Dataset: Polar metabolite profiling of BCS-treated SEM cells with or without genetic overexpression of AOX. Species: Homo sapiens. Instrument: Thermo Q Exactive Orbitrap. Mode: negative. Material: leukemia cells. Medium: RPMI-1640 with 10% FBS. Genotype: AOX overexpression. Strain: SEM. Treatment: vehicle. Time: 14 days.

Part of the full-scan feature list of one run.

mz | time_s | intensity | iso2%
856.613 | 118 | 1.1e5 | -
235.134 | 118 | 1.1e5 | -
874.623 | 118 | 1.1e5 | -
288.045 | 118 | 9.2e4 | -
214.489 | 118 | 8.8e4 | -
310.111 | 118 | 8.1e4 | -
504.977 | 118 | 8.0e4 | -
896.607 | 118 | 8.0e4 | -
281.139 | 118 | 7.3e4 | -
229.181 | 118 | 6.9e4 | -
210.023 | 118 | 6.6e4 | -
253.217 | 118 | 6.2e4 | -
335.222 | 118 | 6.1e4 | -
249.150 | 119 | 2.4e5 | -
270.171 | 119 | 1.4e5 | -
329.103 | 119 | 7.7e4 | -
763.566 | 120 | 1.1e6 | 16
860.616 | 120 | 4.1e5 | 18
253.144 | 120 | 2.9e5 | -
211.134 | 120 | 2.0e5 | -
616.473 | 120 | 1.9e5 | -
515.990 | 120 | 1.6e5 | -
307.155 | 120 | 1.1e5 | -
285.207 | 120 | 1.1e5 | -
251.165 | 120 | 1.1e5 | -
291.160 | 120 | 8.8e4 | -
313.239 | 120 | 7.8e4 | -
300.181 | 120 | 6.2e4 | -
394.965 | 121 | 8.9e5 | -
575.995 | 121 | 2.7e5 | 44
257.981 | 121 | 2.5e5 | -
255.160 | 121 | 1.2e5 | -
229.144 | 121 | 9.7e4 | -
477.080 | 121 | 9.1e4 | -
640.905 | 121 | 8.3e4 | -
283.155 | 121 | 6.9e4 | -
226.181 | 121 | 3.8e5 | -
332.984 | 121 | 3.6e5 | 31
376.973 | 121 | 3.0e5 | -
213.150 | 121 | 2.8e5 | -
